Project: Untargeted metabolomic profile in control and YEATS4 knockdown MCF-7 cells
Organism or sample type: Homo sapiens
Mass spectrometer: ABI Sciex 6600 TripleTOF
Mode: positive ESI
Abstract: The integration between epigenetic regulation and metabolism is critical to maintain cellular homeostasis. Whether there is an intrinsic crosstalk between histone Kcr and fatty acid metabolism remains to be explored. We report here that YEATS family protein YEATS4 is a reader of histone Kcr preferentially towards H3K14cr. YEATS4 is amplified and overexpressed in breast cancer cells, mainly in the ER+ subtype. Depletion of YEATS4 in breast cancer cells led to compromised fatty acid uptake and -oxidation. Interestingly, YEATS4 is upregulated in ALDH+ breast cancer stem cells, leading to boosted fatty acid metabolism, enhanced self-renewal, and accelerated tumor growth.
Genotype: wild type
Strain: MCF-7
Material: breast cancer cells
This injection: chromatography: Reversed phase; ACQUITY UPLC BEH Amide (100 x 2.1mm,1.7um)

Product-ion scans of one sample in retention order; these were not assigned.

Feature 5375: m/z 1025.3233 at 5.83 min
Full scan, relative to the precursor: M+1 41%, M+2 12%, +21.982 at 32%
- above 25% of base peak: 879.245, 1025.320
- 5-25%: 689.207, 711.181, 857.261
- below 5%: 353.086, 384.257, 460.445, 521.163, 525.107, 543.122, 673.248, 733.153, 858.261

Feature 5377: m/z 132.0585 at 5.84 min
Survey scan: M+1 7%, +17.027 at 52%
- above 25% of base peak: 41.041, 44.052, 58.068, 68.052, 84.051, 86.065
- 5-25%: 42.003, 43.031, 56.055, 57.053, 59.052, 62.931, 85.052, 90.062

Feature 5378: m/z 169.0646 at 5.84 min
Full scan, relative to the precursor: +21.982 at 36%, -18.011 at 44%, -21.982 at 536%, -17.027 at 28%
- above 25% of base peak: 96.048, 124.039, 134.062, 151.057, 152.071
- 5-25%: 41.039, 42.035, 43.020, 57.071, 68.050, 80.034, 81.055, 86.057, 95.062

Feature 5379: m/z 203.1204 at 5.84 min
- above 25% of base peak: 70.067, 98.064
- 5-25%: 58.030, 60.057, 71.050, 74.024, 81.034, 88.078, 100.080, 112.091, 116.077, 144.070, 175.121
- below 5%: 46.030

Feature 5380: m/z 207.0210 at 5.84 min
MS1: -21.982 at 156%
- above 25% of base peak: 46.965, 70.064, 74.020, 74.991, 102.063, 115.092, 117.933, 127.867, 133.089, 139.955, 140.077, 142.882, 153.113, 181.914

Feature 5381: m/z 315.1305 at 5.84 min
- above 25% of base peak: 151.052, 152.038, 169.065
- 5-25%: 191.076, 226.079, 227.061
- below 5%: 123.044, 124.041, 141.051, 148.130, 181.057, 199.052, 200.115, 252.092

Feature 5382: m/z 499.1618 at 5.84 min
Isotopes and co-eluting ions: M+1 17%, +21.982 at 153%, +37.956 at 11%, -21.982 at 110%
- above 25% of base peak: 353.086
- below 5%: 151.052, 169.063

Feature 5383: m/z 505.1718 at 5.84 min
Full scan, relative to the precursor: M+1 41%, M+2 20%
- above 25% of base peak: 191.045, 337.107, 353.102, 359.098, 505.166
- 5-25%: 341.093
- below 5%: 55.956, 59.913, 72.983, 82.044, 324.056, 342.064, 358.005, 487.167

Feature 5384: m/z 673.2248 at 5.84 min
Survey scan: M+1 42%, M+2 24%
- above 25% of base peak: 505.163, 509.129, 527.148
- 5-25%: 81.968, 191.049, 337.110, 359.104, 381.090, 491.130
- below 5%: 57.975, 73.933, 107.899, 147.087, 148.991

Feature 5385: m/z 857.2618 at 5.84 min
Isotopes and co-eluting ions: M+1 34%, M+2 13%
- above 25% of base peak: 689.197, 711.193, 857.262
- 5-25%: 505.173, 509.148, 521.138, 527.161, 543.123, 673.212, 690.183
- below 5%: 493.975, 693.158, 784.170, 821.104

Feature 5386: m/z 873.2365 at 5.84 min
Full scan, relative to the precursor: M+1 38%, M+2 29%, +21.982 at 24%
- above 25% of base peak: 689.212, 705.183, 727.177, 873.240
- 5-25%: 336.653, 348.918, 521.157, 527.158, 537.140, 581.096, 658.558, 711.204, 712.198, 857.262

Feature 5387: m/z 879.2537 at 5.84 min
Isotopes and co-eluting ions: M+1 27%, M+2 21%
- above 25% of base peak: 527.158, 543.130, 695.224, 711.197, 733.177, 879.251
- 5-25%: 207.018, 359.109, 375.076, 565.122, 689.179, 705.176, 727.181, 873.273

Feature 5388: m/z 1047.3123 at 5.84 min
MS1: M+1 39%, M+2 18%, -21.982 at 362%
- above 25% of base peak: 1047.318
- 5-25%: 527.161, 543.146, 695.232, 711.178, 733.177, 863.272, 879.247, 901.240
- below 5%: 300.277, 302.703, 363.024, 411.282, 755.148

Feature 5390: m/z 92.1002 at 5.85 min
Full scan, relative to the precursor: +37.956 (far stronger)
- above 25% of base peak: 41.038, 42.043, 45.066, 46.072, 73.059, 74.067
- 5-25%: 40.033, 43.062, 44.059, 64.094, 68.095, 69.948, 72.059, 92.102

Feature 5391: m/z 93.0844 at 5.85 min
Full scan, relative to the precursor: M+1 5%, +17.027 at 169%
- above 25% of base peak: 49.059
- 5-25%: 42.043, 44.998, 46.038
- below 5%: 41.037, 47.077, 48.914, 59.075, 65.006, 73.061, 74.063, 93.081

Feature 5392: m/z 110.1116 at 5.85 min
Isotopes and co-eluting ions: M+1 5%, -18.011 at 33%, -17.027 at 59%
- above 25% of base peak: 49.060
- 5-25%: 42.042, 45.065, 46.037, 72.055, 73.060, 74.068, 93.084
- below 5%: 41.036, 44.058

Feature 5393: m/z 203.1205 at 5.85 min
- above 25% of base peak: 70.066, 98.065
- 5-25%: 46.038, 49.061, 58.030, 60.057, 71.050, 73.064, 74.026, 88.082, 93.084, 100.080, 116.074, 144.065

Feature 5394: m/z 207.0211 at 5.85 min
- above 25% of base peak: 42.000, 72.081, 82.063, 83.000, 84.044, 98.065, 115.950, 132.008, 142.940, 148.113, 155.033, 163.072, 174.801, 191.043

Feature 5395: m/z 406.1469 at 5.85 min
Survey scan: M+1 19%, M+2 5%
- above 25% of base peak: 406.142
- 5-25%: 116.073, 203.112, 226.073, 244.085, 305.101, 388.151
- below 5%: 41.977, 112.047, 139.152, 144.043, 185.027, 188.991, 193.092

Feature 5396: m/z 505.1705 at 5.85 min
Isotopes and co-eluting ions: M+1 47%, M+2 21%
- above 25% of base peak: 191.045, 337.107, 359.104, 505.169
- 5-25%: 169.061, 342.061, 406.156
- below 5%: 50.024, 130.960, 134.127, 324.058, 341.090, 482.368, 487.158

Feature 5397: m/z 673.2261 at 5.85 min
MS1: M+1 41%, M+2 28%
- above 25% of base peak: 505.163, 527.151, 673.223
- 5-25%: 191.049, 337.102, 359.093, 491.130, 509.135
- below 5%: 202.064, 204.936, 208.803, 218.972, 385.043, 488.138

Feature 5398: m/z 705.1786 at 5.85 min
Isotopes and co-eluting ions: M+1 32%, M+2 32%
- above 25% of base peak: 521.141, 527.164, 537.123, 559.094, 705.179
- 5-25%: 114.838, 120.111, 375.073, 505.169, 509.148, 528.175, 541.095, 579.220, 673.231

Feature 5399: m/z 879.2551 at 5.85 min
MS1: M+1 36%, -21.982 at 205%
- above 25% of base peak: 527.164, 543.143, 695.228, 711.189, 733.188, 879.259
- 5-25%: 207.026, 359.114, 375.067, 521.131, 537.104, 549.140, 559.111, 705.176

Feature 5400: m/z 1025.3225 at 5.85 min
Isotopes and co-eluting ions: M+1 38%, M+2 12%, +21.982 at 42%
- above 25% of base peak: 689.197, 879.243
- 5-25%: 527.177, 543.146, 695.232, 711.201, 733.188, 777.725, 841.302, 857.246, 879.484
- below 5%: 165.173, 191.041, 196.221

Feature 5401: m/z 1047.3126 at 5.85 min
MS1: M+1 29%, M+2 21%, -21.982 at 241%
- above 25% of base peak: 1025.326, 1047.313
- 5-25%: 689.201, 695.224, 711.193, 863.305, 879.251, 901.235
- below 5%: 375.086, 527.171, 543.127, 565.125, 733.192, 857.270

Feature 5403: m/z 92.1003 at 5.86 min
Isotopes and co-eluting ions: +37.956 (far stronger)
- above 25% of base peak: 41.038, 42.043, 45.067, 46.072, 73.061
- 5-25%: 40.032, 44.060, 72.058, 74.068
- below 5%: 42.989, 47.070, 48.057, 49.061, 54.010

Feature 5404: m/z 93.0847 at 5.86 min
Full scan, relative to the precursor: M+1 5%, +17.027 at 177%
- above 25% of base peak: 49.060
- 5-25%: 42.042, 45.032, 46.035
- below 5%: 41.038, 43.047, 75.070, 93.085

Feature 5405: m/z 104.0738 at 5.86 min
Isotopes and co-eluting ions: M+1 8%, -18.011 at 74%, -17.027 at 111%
- above 25% of base peak: 41.041, 43.019, 45.034, 69.035
- 5-25%: 58.066, 60.083, 87.046
- below 5%: 68.052

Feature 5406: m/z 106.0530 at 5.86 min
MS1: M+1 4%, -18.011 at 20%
- above 25% of base peak: 42.035, 60.046
- 5-25%: 43.019

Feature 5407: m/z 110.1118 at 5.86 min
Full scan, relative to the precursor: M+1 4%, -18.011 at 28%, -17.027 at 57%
- above 25% of base peak: 49.060
- 5-25%: 42.042, 45.065, 46.038, 73.060, 74.065, 93.085
- below 5%: 41.037, 44.059, 72.055

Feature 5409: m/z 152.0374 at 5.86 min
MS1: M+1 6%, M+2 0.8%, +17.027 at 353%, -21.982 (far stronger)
- above 25% of base peak: 84.047
- 5-25%: 56.050
- below 5%: 77.036, 85.033, 107.077, 134.058

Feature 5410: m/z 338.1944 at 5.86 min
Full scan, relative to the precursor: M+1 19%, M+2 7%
- above 25% of base peak: 191.045, 192.048
- 5-25%: 42.948, 44.996, 60.061, 67.940, 68.078, 70.068, 71.062, 74.081, 112.092, 173.029, 274.799, 321.170

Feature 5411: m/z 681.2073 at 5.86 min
- above 25% of base peak: 513.144
- 5-25%: 191.047, 345.088, 359.109, 505.160, 521.144, 527.170, 535.122, 543.142, 549.153, 681.210
- below 5%: 177.030, 381.087, 443.046

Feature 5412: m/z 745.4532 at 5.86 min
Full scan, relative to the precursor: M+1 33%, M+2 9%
- above 25% of base peak: 745.450

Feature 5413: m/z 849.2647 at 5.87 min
- above 25% of base peak: 745.454
- 5-25%: 513.151, 527.161
- below 5%: 681.206, 703.184

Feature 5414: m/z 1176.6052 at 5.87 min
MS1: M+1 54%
- above 25% of base peak: 1176.606
- 5-25%: 527.170, 849.293
- below 5%: 192.805, 203.053, 269.937, 282.885, 286.299, 295.272, 513.138, 681.206, 1031.301, 1099.718, 1122.221

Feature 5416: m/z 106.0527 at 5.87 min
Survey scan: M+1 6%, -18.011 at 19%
- above 25% of base peak: 42.036, 60.047
- 5-25%: 43.020

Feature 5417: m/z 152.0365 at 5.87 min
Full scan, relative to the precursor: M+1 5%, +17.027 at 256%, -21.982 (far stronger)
- above 25% of base peak: 60.047, 79.054, 107.076, 134.065
- 5-25%: 41.026, 42.036, 43.058, 45.997, 46.980, 55.049, 59.047, 69.012, 88.044, 108.077

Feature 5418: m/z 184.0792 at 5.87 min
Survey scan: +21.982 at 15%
- above 25% of base peak: 71.075, 86.096, 98.987, 125.003
- 5-25%: 45.034, 60.082, 80.974, 111.006, 166.065
- below 5%: 56.048, 83.001, 104.109, 184.077

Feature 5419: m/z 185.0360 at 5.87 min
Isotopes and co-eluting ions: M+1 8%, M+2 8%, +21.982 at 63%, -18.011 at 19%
- above 25% of base peak: 55.983, 56.969, 67.983, 80.972, 86.098, 87.103, 96.016, 97.993, 98.990, 112.006, 124.015, 125.008, 126.006
- 5-25%: 45.033

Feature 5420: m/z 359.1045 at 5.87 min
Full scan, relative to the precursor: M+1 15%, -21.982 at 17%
- above 25% of base peak: 191.047

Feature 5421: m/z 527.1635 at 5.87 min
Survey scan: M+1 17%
- above 25% of base peak: 191.047, 359.106
- 5-25%: 381.082, 527.167

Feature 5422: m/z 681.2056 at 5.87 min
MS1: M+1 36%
- above 25% of base peak: 359.114, 513.148, 527.164
- 5-25%: 177.034, 191.048, 334.041, 345.093, 352.060, 375.064, 381.095, 505.163, 521.134, 535.128, 536.045

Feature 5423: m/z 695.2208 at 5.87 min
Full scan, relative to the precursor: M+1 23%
- above 25% of base peak: 527.167
- 5-25%: 191.045, 359.101, 549.140, 695.216
- below 5%: 381.095, 513.144, 528.161, 600.270, 681.206

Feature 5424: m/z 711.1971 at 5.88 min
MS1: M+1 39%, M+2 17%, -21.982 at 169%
- above 25% of base peak: 375.075, 527.161, 543.136, 711.189
- 5-25%: 207.026, 359.095, 549.133, 565.141, 695.238
- below 5%: 92.859, 191.047, 397.070, 541.460, 601.141

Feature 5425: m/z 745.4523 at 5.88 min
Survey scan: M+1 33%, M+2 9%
- above 25% of base peak: 745.450

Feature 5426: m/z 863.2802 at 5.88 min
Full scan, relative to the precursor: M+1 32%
- above 25% of base peak: 745.450
- 5-25%: 527.164, 695.224, 717.198, 863.284

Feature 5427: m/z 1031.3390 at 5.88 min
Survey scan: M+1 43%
- above 25% of base peak: 863.292, 1031.337
- 5-25%: 527.164, 695.212, 717.213, 885.257
- below 5%: 106.940, 151.069, 159.938, 207.024, 213.783, 231.076, 269.700, 283.983

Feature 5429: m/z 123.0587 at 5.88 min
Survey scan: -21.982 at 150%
- above 25% of base peak: 42.035, 80.051
- 5-25%: 41.029, 53.044, 78.036, 106.034, 123.063
- below 5%: 42.972, 52.024, 76.925, 82.054, 96.056, 107.845, 117.147

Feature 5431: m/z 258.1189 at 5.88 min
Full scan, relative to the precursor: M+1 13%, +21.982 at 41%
- above 25% of base peak: 84.048
- 5-25%: 56.050, 104.108
- below 5%: 125.000, 130.055, 184.080

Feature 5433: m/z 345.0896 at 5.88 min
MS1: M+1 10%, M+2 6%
- above 25% of base peak: 177.032, 191.043
- 5-25%: 66.893, 70.064, 70.878, 76.903, 86.098, 86.999, 117.988, 124.009, 159.015, 160.005, 185.030, 328.208

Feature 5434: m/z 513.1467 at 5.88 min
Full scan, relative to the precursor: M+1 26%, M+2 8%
- above 25% of base peak: 177.032, 191.049, 345.091, 359.104
- 5-25%: 353.094, 367.079, 381.101
- below 5%: 149.826, 173.042, 174.144, 179.093, 189.837, 307.749, 506.099

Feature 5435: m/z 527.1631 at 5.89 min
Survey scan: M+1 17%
- above 25% of base peak: 191.047, 359.104
- 5-25%: 381.085, 527.164

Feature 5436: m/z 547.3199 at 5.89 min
- above 25% of base peak: 191.047, 359.101
- 5-25%: 87.017, 136.074, 192.041, 199.080, 206.160, 207.022, 237.136, 311.190, 381.076, 382.227, 401.159, 527.164

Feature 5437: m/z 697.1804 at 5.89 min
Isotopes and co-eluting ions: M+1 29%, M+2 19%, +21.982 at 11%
- above 25% of base peak: 207.024, 359.109, 361.080, 375.097, 513.142, 527.155, 528.172, 529.122, 543.153, 547.327, 551.115
- 5-25%: 291.937, 345.102, 359.437

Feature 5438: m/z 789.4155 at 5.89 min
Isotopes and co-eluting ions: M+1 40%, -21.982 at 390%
- above 25% of base peak: 789.417
- 5-25%: 527.161, 529.135, 745.397, 771.397
- below 5%: 180.043, 186.001, 194.199, 359.096, 513.151, 561.093, 727.370, 753.434, 761.181

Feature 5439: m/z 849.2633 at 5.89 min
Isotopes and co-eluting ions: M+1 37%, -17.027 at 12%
- above 25% of base peak: 513.145, 527.164, 681.204, 703.188, 789.425, 849.253
- 5-25%: 359.104, 695.224, 717.214
- below 5%: 153.090, 153.849, 174.870, 176.988, 195.018

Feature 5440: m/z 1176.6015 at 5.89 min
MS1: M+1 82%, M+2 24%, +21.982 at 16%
- above 25% of base peak: 362.331, 513.158, 527.161, 681.211, 703.211, 849.257, 1031.302, 1172.927
- 5-25%: 204.064, 211.881, 265.088, 317.694, 339.074, 370.155

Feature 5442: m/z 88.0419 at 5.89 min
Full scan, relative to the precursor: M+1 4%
- above 25% of base peak: 40.023, 42.035, 43.019, 44.018, 44.998, 50.076, 51.029, 51.898, 52.999, 55.030, 55.894, 56.050, 57.022, 60.029

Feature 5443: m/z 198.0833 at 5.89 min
- above 25% of base peak: 70.070, 98.978
- 5-25%: 71.951, 95.062, 96.056, 96.998, 100.042, 110.060, 111.077, 114.059, 124.080, 141.906, 146.938, 152.114

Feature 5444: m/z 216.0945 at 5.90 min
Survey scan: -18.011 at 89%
- above 25% of base peak: 70.066, 170.088, 198.082
- 5-25%: 71.069, 73.029, 98.976, 101.030, 114.059, 116.076, 124.080, 145.157, 145.962, 152.083, 157.079

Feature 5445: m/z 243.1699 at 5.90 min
- above 25% of base peak: 48.076, 56.965, 58.069, 59.073, 67.984, 81.043, 83.037, 84.086, 85.091, 93.050, 124.011, 128.112, 129.116, 198.110

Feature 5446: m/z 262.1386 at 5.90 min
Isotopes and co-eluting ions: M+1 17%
- above 25% of base peak: 85.030
- 5-25%: 56.964, 58.069, 59.076, 60.086, 67.984, 69.072, 70.060, 83.017, 86.096, 103.043, 113.987, 144.111, 184.971

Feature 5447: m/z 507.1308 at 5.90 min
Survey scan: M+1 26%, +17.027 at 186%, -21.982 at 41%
- above 25% of base peak: 110.110, 191.049, 302.011, 339.079, 353.081, 361.064, 373.412, 375.087
- 5-25%: 60.079, 85.032, 100.918, 101.068, 102.019, 112.887

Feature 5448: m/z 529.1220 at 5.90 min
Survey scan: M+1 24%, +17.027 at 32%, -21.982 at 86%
- above 25% of base peak: 207.020, 361.059
- 5-25%: 177.034, 191.043, 192.043, 193.010, 345.102, 359.099, 360.109, 375.078, 383.096, 521.144
- below 5%: 113.897, 135.966

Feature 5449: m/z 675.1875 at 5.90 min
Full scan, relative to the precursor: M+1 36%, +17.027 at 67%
- above 25% of base peak: 507.124, 521.144, 529.128, 675.194
- 5-25%: 147.097, 177.027, 191.064, 193.010, 222.971, 255.207, 264.955, 281.703, 359.096, 543.127

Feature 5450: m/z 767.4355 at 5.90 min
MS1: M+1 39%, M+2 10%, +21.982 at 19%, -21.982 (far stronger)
- above 25% of base peak: 767.436
- below 5%: 135.941, 152.996, 183.927, 204.816, 237.957, 359.104, 372.063, 527.171, 529.102, 675.172, 723.396, 749.435, 765.051

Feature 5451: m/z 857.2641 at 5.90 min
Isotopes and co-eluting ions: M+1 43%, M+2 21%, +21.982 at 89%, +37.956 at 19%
- above 25% of base peak: 689.209, 711.193, 767.432, 857.254
- 5-25%: 182.814, 286.152, 513.145, 527.164, 528.165, 548.212, 673.231, 693.192, 695.321, 797.203

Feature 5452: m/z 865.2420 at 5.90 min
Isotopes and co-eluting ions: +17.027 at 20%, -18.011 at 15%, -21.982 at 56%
- above 25% of base peak: 513.148, 527.155, 529.128, 543.150, 681.215, 695.228, 697.190, 711.190, 719.169, 857.267, 865.243
- 5-25%: 398.394, 528.178, 689.197

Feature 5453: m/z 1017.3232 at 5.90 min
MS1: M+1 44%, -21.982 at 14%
- above 25% of base peak: 466.318, 529.135, 681.200, 695.198, 701.549, 719.135, 849.274, 865.272, 871.243, 884.598
- 5-25%: 173.801, 202.809, 203.090, 206.109

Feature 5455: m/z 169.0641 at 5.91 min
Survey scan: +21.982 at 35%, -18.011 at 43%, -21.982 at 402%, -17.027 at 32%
- above 25% of base peak: 96.049, 124.044, 134.066, 152.076
- 5-25%: 57.076, 63.932, 67.056, 68.050, 78.036, 79.062, 82.019, 98.083, 151.053, 158.970

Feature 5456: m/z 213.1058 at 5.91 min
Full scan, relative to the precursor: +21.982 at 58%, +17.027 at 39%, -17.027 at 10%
- above 25% of base peak: 70.069, 110.075
- 5-25%: 83.067, 93.050, 95.062, 122.078, 156.078
- below 5%: 65.946, 68.047, 69.070, 81.052, 84.083, 94.053, 96.044

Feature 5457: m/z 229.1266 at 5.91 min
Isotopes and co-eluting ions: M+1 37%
- above 25% of base peak: 70.068
- 5-25%: 84.083, 110.073, 132.067, 141.058, 142.088, 166.041
- below 5%: 58.065, 60.081, 78.879, 79.993, 82.016, 86.044, 93.042

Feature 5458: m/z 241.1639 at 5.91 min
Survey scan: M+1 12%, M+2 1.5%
- above 25% of base peak: 241.165
- 5-25%: 58.066, 84.082, 196.103
- below 5%: 70.067, 98.099, 98.979, 116.073, 126.095, 128.110, 144.107, 168.105, 213.167

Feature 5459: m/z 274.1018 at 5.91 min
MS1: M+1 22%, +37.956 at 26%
- above 25% of base peak: 241.165
- 5-25%: 58.067, 84.083, 196.107
- below 5%: 70.067, 98.976, 121.029, 128.115, 168.110, 213.163

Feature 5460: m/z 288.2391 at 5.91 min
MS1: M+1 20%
- above 25% of base peak: 60.082, 72.081, 84.084, 130.101, 189.165, 288.236
- 5-25%: 57.056, 70.071, 83.051, 117.132, 121.050, 127.086, 135.131, 229.168

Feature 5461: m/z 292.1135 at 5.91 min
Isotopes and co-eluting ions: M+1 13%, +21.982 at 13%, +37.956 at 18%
- above 25% of base peak: 49.016, 75.924, 84.050, 95.044, 103.041, 111.041, 121.036, 122.062, 123.048, 125.021, 130.092, 140.040, 147.129, 288.241

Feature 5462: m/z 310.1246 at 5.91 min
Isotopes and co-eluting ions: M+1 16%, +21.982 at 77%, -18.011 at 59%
- above 25% of base peak: 121.030, 130.050, 150.060, 167.040
- 5-25%: 70.067, 103.042, 120.047, 123.048, 136.041, 151.041, 178.058, 197.056, 213.126, 214.079

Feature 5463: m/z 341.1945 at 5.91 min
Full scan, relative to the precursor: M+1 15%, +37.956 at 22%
- above 25% of base peak: 70.066, 116.073, 155.084
- 5-25%: 90.039, 127.091, 136.067, 181.105, 187.116, 198.133, 209.102, 226.130, 323.203
- below 5%: 60.046, 80.877

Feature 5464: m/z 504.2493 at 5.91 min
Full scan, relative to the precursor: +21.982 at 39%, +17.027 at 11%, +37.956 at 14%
- above 25% of base peak: 72.083, 235.108, 242.157, 270.157, 371.204
- 5-25%: 116.079, 171.086, 191.043, 243.052, 309.293, 358.081, 370.227, 486.236, 501.653

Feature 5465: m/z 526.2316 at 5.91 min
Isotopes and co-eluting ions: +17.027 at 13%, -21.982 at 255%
- above 25% of base peak: 526.238
- 5-25%: 171.086, 174.899, 175.826, 180.835, 191.041, 193.076, 201.129, 349.160, 357.079, 359.101, 365.185, 393.184, 411.201

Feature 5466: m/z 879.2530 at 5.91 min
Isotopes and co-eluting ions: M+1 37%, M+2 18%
- above 25% of base peak: 527.164, 543.142, 695.231, 711.211, 733.187, 879.246
- 5-25%: 207.030, 208.077, 240.792, 313.373, 359.109, 394.090, 526.238, 587.103

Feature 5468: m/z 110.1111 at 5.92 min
- above 25% of base peak: 45.066, 49.061, 93.085
- 5-25%: 42.045, 46.040, 56.050, 73.064, 74.068
- below 5%: 41.041, 44.062, 47.950, 72.057, 81.048, 83.067

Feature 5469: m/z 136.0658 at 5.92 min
- above 25% of base peak: 92.027, 94.042, 119.038, 136.064
- 5-25%: 40.022, 49.058, 55.030, 63.955, 65.013, 67.030, 77.041, 82.044, 91.058, 109.057

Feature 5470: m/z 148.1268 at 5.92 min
- above 25% of base peak: 84.046, 85.050
- 5-25%: 41.039, 42.042, 46.996, 56.051, 57.054, 74.006
- below 5%: 60.081, 89.050

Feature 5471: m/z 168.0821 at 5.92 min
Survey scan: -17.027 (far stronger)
- above 25% of base peak: 85.050, 95.062
- 5-25%: 43.018, 56.050, 58.065, 68.051, 74.004, 80.051, 81.046, 83.060, 84.048, 107.063, 109.071, 124.090

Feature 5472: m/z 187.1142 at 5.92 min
- above 25% of base peak: 40.962
- 5-25%: 44.051, 55.055, 70.066, 74.027, 82.069, 84.083, 99.057
- below 5%: 43.038, 58.031, 72.052, 81.046, 83.063, 88.024

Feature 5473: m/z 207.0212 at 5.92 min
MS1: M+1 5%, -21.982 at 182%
- above 25% of base peak: 80.966, 83.000, 98.067, 103.953, 109.917, 120.083, 133.067, 134.870, 137.105, 140.063, 151.064, 158.843, 162.988, 180.154

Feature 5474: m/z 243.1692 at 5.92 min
- above 25% of base peak: 198.107, 243.170
- 5-25%: 58.069, 68.052, 70.070, 71.067, 72.076, 82.030, 83.062, 84.086, 110.072, 122.078, 124.008, 144.102

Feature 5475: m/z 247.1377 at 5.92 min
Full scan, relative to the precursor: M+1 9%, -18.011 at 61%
- above 25% of base peak: 72.082, 84.047, 86.098
- 5-25%: 41.039, 54.023, 55.058, 56.967, 60.084, 69.072, 98.029, 130.058, 136.067, 156.104, 184.104

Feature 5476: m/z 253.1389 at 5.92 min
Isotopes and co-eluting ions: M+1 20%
- above 25% of base peak: 70.068, 110.076, 156.083
- 5-25%: 60.927, 66.018, 72.082, 77.026, 83.069, 87.011, 93.083, 96.080, 97.990, 115.024, 122.899
